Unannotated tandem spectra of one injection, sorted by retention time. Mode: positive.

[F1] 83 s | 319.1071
84.0451 [3%]; 86.0606 [4%]
88.0399 [2%]; 128.0280 [9%]
130.0502 [3%]; 155.0273 [2%]
172.0540 [100%]; 190.0645 [19%]
301.0964 [20%]; 319.1072 [33%]

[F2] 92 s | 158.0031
55.9352 [2%]; 78.9977 [11%]
97.0081 [42%]; 106.9923 [25%]
112.0760 [2%]; 125.0027 [100%]

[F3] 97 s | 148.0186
74.0065 [66%]; 84.0450 [100%]
85.0846 [60%]; 97.0079 [48%]
102.0552 [56%]; 120.0450 [76%]
120.0554 [70%]; 130.0291 [59%]
148.0189 [70%]

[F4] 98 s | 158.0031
55.9352 [3%]; 78.9977 [11%]
97.0081 [42%]; 106.9923 [26%]
112.0762 [4%]; 112.1125 [6%]
125.0028 [100%]; 146.9615 [2%]

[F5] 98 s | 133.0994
69.0707 [3%]; 70.0740 [12%]
86.0971 [22%]; 87.1003 [100%]

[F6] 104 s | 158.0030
55.9352 [4%]; 78.9977 [10%]
97.0081 [40%]; 106.9923 [24%]
112.0761 [3%]; 112.1124 [5%]
125.0027 [100%]; 146.9617 [2%]

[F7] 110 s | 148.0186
84.0449 [100%]; 85.0479 [59%]
97.0080 [54%]; 102.0551 [64%]
105.0698 [31%]; 116.8430 [37%]
120.0447 [38%]; 120.0554 [39%]
130.0286 [71%]; 130.0868 [35%]
131.0148 [38%]

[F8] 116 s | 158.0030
55.9353 [5%]; 70.0659 [2%]
78.9977 [10%]; 84.0452 [2%]
97.0081 [44%]; 106.9923 [25%]
111.9684 [2%]; 112.0761 [4%]
112.1124 [6%]; 125.0027 [100%]
128.9508 [2%]; 146.9613 [4%]

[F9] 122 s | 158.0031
55.9353 [5%]; 78.9977 [9%]
97.0081 [41%]; 106.9924 [25%]
112.0760 [3%]; 112.1124 [3%]
125.0028 [100%]; 128.9508 [2%]
146.9613 [3%]

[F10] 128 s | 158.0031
55.9353 [6%]; 78.9977 [11%]
97.0082 [40%]; 106.9924 [27%]
111.9687 [2%]; 112.0760 [3%]
112.1123 [3%]; 125.0028 [100%]
128.9510 [3%]; 146.9614 [4%]
153.9558 [2%]

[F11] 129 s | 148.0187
68.9827 [62%]; 84.0452 [67%]
92.0496 [53%]; 96.9463 [40%]
102.0554 [47%]; 120.0557 [100%]
130.0290 [66%]; 130.0854 [65%]

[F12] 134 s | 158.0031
55.9353 [6%]; 78.9977 [11%]
84.0452 [2%]; 97.0081 [44%]
106.9924 [25%]; 111.9685 [3%]
112.0760 [4%]; 112.1123 [3%]
125.0027 [100%]; 128.9510 [3%]
146.9616 [4%]; 153.9562 [2%]

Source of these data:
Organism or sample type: Homo sapiens
Study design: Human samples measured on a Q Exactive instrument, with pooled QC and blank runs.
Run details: method: Q Exactive
Project: data grenoble-08-06-2020-blabla
MassIVE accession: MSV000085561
